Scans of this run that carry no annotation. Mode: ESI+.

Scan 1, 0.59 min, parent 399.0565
120.0804 21
147.0596 5
150.0222 3
151.0383 5
151.9812 4
157.0121 19
163.0386 18
165.0166 18
166.0878 12
175.0247 11
176.0315 3
179.0343 100
180.0350 11
183.0286 36
184.0358 3
207.0297 43
208.0260 5
219.1396 3
225.0403 20
226.0448 3
309.0652 3

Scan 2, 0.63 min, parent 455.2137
114.1031 22
115.0857 8
144.0673 5
157.1345 6
163.0385 66
164.0399 8
203.1395 34
223.0223 8
234.1124 16
235.1170 6
275.0714 57
276.0797 10
276.1352 19
277.1260 7
293.1613 61
294.1654 10
317.1441 6
335.1747 13
336.1818 6
359.1693 8
419.1841 7
455.2148 100

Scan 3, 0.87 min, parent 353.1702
120.0808 8
135.0432 7
145.0279 10
147.0402 5
162.9962 4
163.0400 100
164.0436 11
174.1109 8
191.1387 4

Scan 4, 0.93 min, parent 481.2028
188.0718 7
200.0689 5
277.1305 75
278.1317 9
287.0779 8
302.1237 30
303.1241 6
319.1520 100
320.1485 13
481.2095 9

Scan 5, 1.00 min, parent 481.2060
188.0742 5
259.1205 10
277.1309 78
278.1366 9
287.0745 16
302.1272 21
303.1237 5
319.1507 100
320.1536 23
481.2033 14

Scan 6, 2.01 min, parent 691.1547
219.0161 5
237.0263 4
257.0303 4
349.0879 93
350.0967 10
365.0563 100
365.0827 66
366.0610 24
367.0628 4
381.0249 4
383.0644 29
384.0701 5
691.1497 4

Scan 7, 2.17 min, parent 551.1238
117.0340 3
135.0434 5
145.0295 10
163.0388 100
164.0416 16
207.0273 3
231.0200 5
249.0307 3
255.0163 3
273.0251 5
323.0520 4
374.0742 6
377.0821 4
387.0619 3
393.0487 3
405.0734 5
411.0605 17
423.0829 3
429.0706 15
430.0726 4

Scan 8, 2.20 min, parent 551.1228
117.0369 3
135.0433 6
145.0285 3
163.0396 100
164.0427 6
165.0479 3
213.0067 4
231.0208 6
249.0253 5
273.0301 7
341.0553 3
349.0532 3
361.0491 3
374.0734 5
387.0588 4
393.0476 7
405.0708 8
411.0614 17
412.0596 4
423.0833 3
429.0714 13
447.0833 5

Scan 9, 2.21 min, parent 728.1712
163.0394 49
164.0434 5
215.0538 3
355.1020 10
356.1080 2
374.0780 5
377.0845 100
378.0889 12

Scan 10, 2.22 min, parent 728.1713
163.0392 54
164.0419 4
215.0546 2
355.1045 8
374.0752 3
377.0847 100
378.0888 12
429.0685 2

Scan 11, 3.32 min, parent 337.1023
110.0699 3
117.0331 8
120.0797 5
135.0447 12
143.1200 6
145.0269 22
147.0472 3
149.0612 3
163.0386 100
164.0430 9
166.0864 4
177.0511 11
191.0826 10
337.1041 6

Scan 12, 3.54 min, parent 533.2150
120.0816 7
121.0287 25
122.0314 6
145.0270 6
163.0384 100
164.0416 11
177.0558 7
235.1093 5
251.1402 13
265.0701 10
283.0829 12
355.1141 6

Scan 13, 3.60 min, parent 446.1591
287.0564 5
299.0548 39
300.0607 15
311.0557 6
313.0711 6
325.0703 5
327.0483 3
329.0659 100
330.0683 11
339.0878 8
341.0660 4
353.0672 17
359.0771 12
365.0621 4
367.0814 8
377.0682 4
383.0747 8
395.0761 13
413.0449 3
413.0869 26
414.0905 4
431.0920 17

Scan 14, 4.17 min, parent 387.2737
103.0527 5
120.0817 13
178.1217 14
205.1295 100
206.1360 11
223.1443 5
287.0557 15
288.0562 4

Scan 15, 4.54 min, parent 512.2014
97.0279 5
121.1010 4
149.1320 4
170.0360 6
179.0367 5
191.0386 6
200.0422 12
201.0066 4
219.0190 7
237.0290 13
242.0540 6
261.0268 19
271.0560 5
272.0654 96
279.0385 100
280.0399 11
321.0486 15
351.2167 9
393.0676 15
423.0848 5
483.1042 7
512.1965 7

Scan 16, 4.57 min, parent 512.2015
121.1013 5
127.0397 6
170.0310 5
177.0096 7
191.0401 11
200.0450 14
219.0173 9
237.0284 19
242.0571 6
261.0292 21
263.0630 4
272.0652 100
273.0698 5
274.0647 4
279.0388 59
280.0417 13
321.0522 10
333.0483 4
393.0676 8
423.0821 4
483.1072 4
512.2003 9

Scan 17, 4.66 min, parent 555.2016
121.1015 11
145.1019 5
147.1203 5
161.1318 5
189.1639 10
201.0066 4
219.0186 8
237.0280 16
261.0267 21
279.0398 100
280.0420 8
284.0674 7
307.0353 5
321.0490 15
333.0493 5
335.0601 6
363.0612 7
389.0376 7
393.0710 23
423.0837 5
483.1041 10
553.2632 7

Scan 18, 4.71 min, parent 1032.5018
105.0198 2
124.1119 50
125.1160 5
127.0389 4
145.0498 8
163.0581 2
205.0696 4
231.0510 6
238.1432 3
249.0608 7
374.2673 8
424.3186 6
442.3318 93
443.3364 26
444.3445 7
460.3418 33
461.3455 10
651.2711 8
651.7676 4
870.4525 3
871.4597 3
1032.5042 100

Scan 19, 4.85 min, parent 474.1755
81.0702 4
121.1008 5
145.1005 3
159.1158 4
161.1326 4
189.1642 11
201.0073 10
201.1653 4
219.0182 24
237.0273 29
255.0392 7
255.2081 3
261.0276 19
279.0390 100
280.0446 14
281.0386 4
283.2037 5
297.0489 5
321.0492 16
322.0529 4
335.0639 6
389.0358 5

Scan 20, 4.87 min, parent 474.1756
95.0864 4
121.1012 6
133.1012 4
135.1161 3
145.0999 5
159.1154 5
161.1347 4
187.1474 4
189.1660 7
201.0063 10
219.0181 19
237.0281 30
255.0401 7
255.2096 5
261.0279 25
279.0385 100
280.0433 9
283.2049 4
307.0367 5
321.0493 16
335.0646 8
389.0396 4

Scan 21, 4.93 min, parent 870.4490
96.0814 3
124.1120 69
125.1155 5
127.0384 2
145.0487 2
189.1611 2
205.0701 2
238.1445 7
374.2703 4
424.3246 4
442.3321 85
443.3344 27
444.3432 9
445.3485 2
460.3409 23
461.3456 7
708.3958 3
826.4602 2
870.4483 100

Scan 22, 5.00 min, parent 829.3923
120.0803 4
146.0598 7
222.1610 2
250.1550 100
251.1586 15
265.1338 2
293.1272 6
309.1233 3
310.1918 10
311.1948 3
312.2063 3
338.1866 14
339.1894 3
356.1970 15
357.2003 4
474.2023 7
475.2059 2
723.3516 7
724.3542 3
811.3849 3
829.3914 38

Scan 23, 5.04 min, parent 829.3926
111.0447 3
120.0822 5
145.0487 7
146.0610 7
250.1545 100
251.1571 20
271.2431 4
282.1124 5
293.1302 5
310.1904 8
312.2091 3
329.1447 3
338.1857 13
339.1915 4
355.1285 3
356.1977 19
357.2034 5
474.2019 9
723.3516 8
724.3577 4
811.3801 5
829.3944 43

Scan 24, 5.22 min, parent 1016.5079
105.0184 4
124.1121 54
125.1145 6
127.0384 4
145.0486 9
205.0719 3
213.0395 2
231.0499 7
249.0601 13
358.2747 4
426.3371 99
427.3402 31
428.3471 8
429.3532 2
444.3475 31
445.3493 9
629.1232 4
801.3733 2
854.4530 3
1016.5059 100

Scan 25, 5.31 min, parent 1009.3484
85.0297 4
95.0856 4
127.0383 6
129.0544 4
145.0496 40
146.0538 5
147.0611 2
163.0602 64
164.0594 2
249.0593 4
289.0941 8
301.2211 3
325.1140 100
326.1143 15
327.1221 4
483.1062 3
487.1697 8
527.1600 3
613.1538 5
629.1214 6
801.3724 5
1007.6072 6

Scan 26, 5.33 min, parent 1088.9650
85.0289 11
127.0381 10
129.0559 10
131.0480 7
145.0505 33
163.0632 21
231.0511 7
249.0611 19
279.0386 7
325.1138 20
393.0806 6
483.1014 15
543.1253 7
629.1246 100
630.1272 28
631.1240 7
720.8541 6
759.3509 8
793.3768 46
793.8827 37
794.3799 13
794.8829 9

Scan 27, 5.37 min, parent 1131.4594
85.0277 5
119.0853 5
129.0530 8
145.0511 9
145.1000 4
159.1139 5
189.1641 4
231.0498 6
249.0612 13
271.2400 6
279.0355 5
281.1863 5
299.1998 6
411.1143 4
429.2619 8
483.0975 10
613.1592 8
629.1237 100
630.1298 24
631.1315 7
775.1771 4
836.8806 6

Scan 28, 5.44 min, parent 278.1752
117.0337 25
118.0351 3
137.0597 28
138.0616 2
145.0286 86
146.0303 7
149.0574 13
150.0613 3
151.0750 3
162.0333 3
163.0389 6
177.0554 100
178.0561 7
278.1738 18

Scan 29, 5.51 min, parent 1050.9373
85.0300 6
127.0384 7
129.0555 6
145.0487 9
189.1632 7
225.0787 5
231.0531 5
249.0597 10
271.2418 6
279.0386 10
321.0486 5
335.0639 7
389.0379 5
393.0687 6
429.2663 10
447.2713 6
451.1113 5
483.1031 7
613.1599 9
629.1232 100
630.1268 22
631.1321 6

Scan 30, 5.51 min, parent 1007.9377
85.0292 5
121.1039 2
127.0385 4
129.0534 2
145.0496 30
146.0524 2
163.0600 41
164.0639 2
271.2420 3
289.0908 7
325.1132 100
326.1160 13
343.1210 2
483.1066 3
487.1636 7
629.1257 12
630.1371 3
649.2161 2
793.3779 9
793.8790 7
794.3813 6

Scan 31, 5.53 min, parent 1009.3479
85.0283 4
127.0382 8
129.0545 4
145.0495 42
146.0526 4
163.0603 65
164.0645 5
271.2427 3
279.0377 3
289.0916 6
321.0495 3
325.1130 100
326.1170 14
327.1134 3
483.1020 4
487.1644 7
629.1238 24
630.1293 6
712.3414 3
793.3763 7
793.8781 7
794.3887 3

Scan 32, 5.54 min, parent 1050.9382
85.0300 5
121.1022 6
127.0385 7
147.0638 5
215.1854 6
231.0517 7
249.0617 16
271.2412 8
279.0385 9
283.2025 6
321.0497 6
335.0662 7
389.0420 9
393.0691 5
411.2544 6
429.2694 8
451.1015 7
483.1024 6
613.1594 8
629.1238 100
630.1288 26
631.1321 12

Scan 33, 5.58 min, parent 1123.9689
121.1003 3
127.0385 3
129.0545 3
145.0504 7
147.1179 3
149.1332 5
173.1309 3
231.0496 5
249.0600 7
271.2456 5
279.0387 5
393.0722 6
395.2608 7
413.2701 7
431.2798 13
432.2865 3
483.1015 9
613.1559 3
629.1246 100
630.1284 20
631.1277 6
775.1852 4

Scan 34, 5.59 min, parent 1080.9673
107.0890 9
145.0506 17
146.0529 7
249.0474 6
279.0396 9
309.1222 6
321.0509 9
325.1115 10
393.0723 9
413.2686 7
431.2825 9
483.0983 16
593.3338 6
629.1244 100
630.1305 23
631.1285 5
785.3857 28
785.8790 27
786.3881 9
786.8787 8
794.8893 8
866.3989 11

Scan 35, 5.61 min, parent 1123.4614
105.0137 5
129.0531 5
145.0491 9
145.1018 5
147.0630 6
163.1463 5
201.1675 5
249.0591 13
255.2088 5
271.2431 7
283.2081 6
335.0623 5
395.2616 11
413.2706 5
431.2843 13
483.1037 7
629.1239 100
630.1307 21
631.1284 8
775.1699 6

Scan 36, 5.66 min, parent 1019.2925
105.0181 34
127.0382 24
145.0491 42
163.0621 5
213.0402 15
231.0494 38
232.0533 5
249.0607 100
250.0630 10
273.0643 7
277.0007 6
283.2044 5
339.0654 5
357.0820 6
375.0896 7
393.1047 13
411.1118 25
412.1188 5
429.2614 7
461.0949 8
479.1033 6
497.1166 5

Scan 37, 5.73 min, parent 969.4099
105.0192 16
119.0857 11
121.1024 14
129.0543 17
145.0491 18
149.1346 16
159.1177 13
231.0516 17
249.0612 30
271.2430 17
279.0381 27
289.0515 13
321.0514 15
335.0647 14
407.0475 10
429.2640 18
447.2696 11
451.1077 15
483.1033 12
613.1564 13
629.1246 100
630.1255 20

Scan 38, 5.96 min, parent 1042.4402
121.1016 5
129.0535 10
149.1314 5
159.1157 5
163.1474 4
215.1793 4
231.0484 5
249.0597 6
271.2412 6
279.0381 9
285.2231 5
335.0659 4
393.0710 6
395.2593 5
413.2699 6
431.2809 14
483.1023 7
613.1579 43
614.1612 9
629.1239 100
630.1284 21
631.1299 7

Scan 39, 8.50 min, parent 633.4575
506.3843 4
633.4545 100

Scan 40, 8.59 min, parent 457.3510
457.2598 7
457.3510 100

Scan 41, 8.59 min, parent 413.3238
86.0995 3
125.0003 7
163.0172 7
180.9558 3
184.0710 3
319.1976 9
320.1992 3
337.1493 3
337.2033 69
338.2131 14
355.2172 7
413.3251 100

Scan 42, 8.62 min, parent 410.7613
86.0974 6
124.9990 9
163.0158 7
184.0737 4
216.9792 5
319.1932 7
320.1967 7
337.2061 100
338.2104 16
339.2120 4
355.1737 4
355.2129 11

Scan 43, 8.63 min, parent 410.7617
86.0959 5
124.9991 9
163.0155 9
180.9544 6
181.0274 5
184.0742 7
198.9696 4
319.1936 21
320.2027 6
337.2047 100
338.2103 23
355.2167 23
356.2197 4

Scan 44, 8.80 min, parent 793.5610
146.9824 16
184.0729 100
185.0786 8
502.3377 8
599.5129 9
621.4824 17
622.4866 8
745.4807 14
746.4836 6
779.5483 3
782.5643 9
783.5699 5

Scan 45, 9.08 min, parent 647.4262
121.1029 6
123.1206 4
137.1353 6
149.1321 11
167.1470 8
183.0426 10
241.1824 14
245.2237 4
263.2367 6
337.1127 8
337.2709 12
338.2716 5
518.3885 4
521.3332 4
521.4211 100
522.4240 32
523.4210 7

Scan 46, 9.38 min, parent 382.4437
161.1341 4
382.4410 100

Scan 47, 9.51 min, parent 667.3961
81.0700 3
147.1159 3
148.9974 31
149.9991 3
167.0042 2
283.2660 2
287.0510 3
387.1447 10
439.2253 3
467.2530 4
485.2733 4
519.4067 11
520.4105 7
521.4142 4
541.3867 100
542.3884 42
543.3901 5
544.3970 2
559.3958 10
560.4031 4
665.5041 3
667.3956 94

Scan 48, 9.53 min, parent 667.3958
148.9977 33
167.0090 2
387.1525 11
388.1717 2
439.2225 3
467.2497 6
468.2528 2
485.2694 5
519.4028 16
520.4046 3
521.4009 2
541.2993 3
541.3870 100
542.3912 44
543.3951 8
559.3950 9
664.4384 5
667.3956 87

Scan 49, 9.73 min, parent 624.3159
461.2332 2
561.2869 23
562.2899 10
563.2933 2
593.2783 4
621.3081 100
622.0288 15
622.3111 50

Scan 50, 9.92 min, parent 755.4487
146.9803 10
184.0734 100
185.0776 5
277.1779 3
335.1826 3
351.2125 2
373.2027 3
498.3784 2
549.4901 6
571.4656 5
572.4711 2
573.4816 2
601.5194 19
602.5193 7
603.5209 2
629.4398 48
630.4436 19
631.4495 4
647.4553 2
695.4669 6
755.4484 52

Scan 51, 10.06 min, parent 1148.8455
146.9817 9
184.0736 100
185.0774 6
575.4993 3
597.4866 9
598.4912 3
721.4785 15
722.4813 6
758.5698 53
759.5737 20
760.5784 5
780.5515 67
781.5562 28
782.5588 7

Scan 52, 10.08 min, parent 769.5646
146.9802 9
184.0735 100
185.0754 5
575.5032 5
597.4866 9
598.4926 3
601.5212 3
627.5353 3
721.4827 7
722.4821 3
758.5709 10
759.5747 5
760.5810 2

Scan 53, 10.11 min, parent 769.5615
125.0010 2
146.9807 7
184.0732 100
185.0776 7
575.5071 4
597.4874 8
598.4889 4
601.5217 5
627.5355 3
721.4776 9
722.4739 5
758.5696 14
759.5726 5
760.5770 3

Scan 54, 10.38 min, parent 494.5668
270.3206 2
336.8044 2
491.3002 2
494.5687 100

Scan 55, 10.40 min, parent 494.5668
152.0791 2
494.5670 100

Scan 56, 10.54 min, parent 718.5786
95.0868 3
109.1022 3
148.9974 4
239.2355 8
265.2537 5
266.2828 5
272.2573 3
284.2963 6
285.2991 2
308.2947 5
339.2917 3
538.5202 21
539.5226 9
556.5295 5
557.5390 3
575.5046 14
576.5062 6
577.5197 100
578.5222 43
579.5270 8
595.4717 4
597.4922 4

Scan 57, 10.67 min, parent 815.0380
184.0724 18
200.1206 3
417.2353 2
475.2937 3
502.3285 7
503.3398 4
504.3491 9
505.3494 4
522.2442 2
533.3323 8
534.3373 3
535.2786 3
577.5151 3
591.3516 3
649.4105 2
685.6085 2
687.6252 3
707.4451 2
765.4891 3
791.5387 3
792.0337 3
815.0355 100

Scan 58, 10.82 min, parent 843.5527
87.0448 3
184.0732 3
200.1230 2
229.1436 2
337.2766 4
369.1275 2
417.2462 4
475.2924 3
533.3293 4
591.3755 4
613.4388 2
617.5149 2
649.4046 3
659.6046 2
707.4537 3
765.5007 3
775.5333 2
820.5549 4
821.0516 2
823.5350 2
841.5746 2
843.5548 100

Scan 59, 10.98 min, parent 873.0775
87.0443 2
184.0721 1
200.1215 2
203.1275 1
229.1405 2
341.1913 1
417.2474 4
475.2884 5
533.3318 4
534.3330 2
591.3701 4
592.3768 2
649.4178 3
707.4509 2
708.4600 2
765.5007 3
823.5429 3
849.5722 1
850.0734 2
870.1022 3
870.5850 1
873.0777 100

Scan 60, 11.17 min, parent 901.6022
87.0456 2
99.0806 1
157.1242 3
200.1180 1
203.1242 2
287.1825 1
305.9802 4
417.2458 2
475.2844 2
533.3320 3
591.3710 5
649.4180 2
650.4137 2
707.4555 2
708.4630 2
765.4887 2
823.5363 2
824.5348 1
881.5877 2
899.1152 2
899.6077 5
901.5964 100

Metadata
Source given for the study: food metagenome
MS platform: maXis
Study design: A large collection of diverse food and beverage samples analysed by untargeted LC-MS/MS under the Global FoodOmics protocol. The data are used to build a food chemical inventory and molecular family trees (Qemistree). There is no experimental intervention.
Method: dilution 1x
Material: jalapeno
Dataset: GFOP - subsets - Qemistree
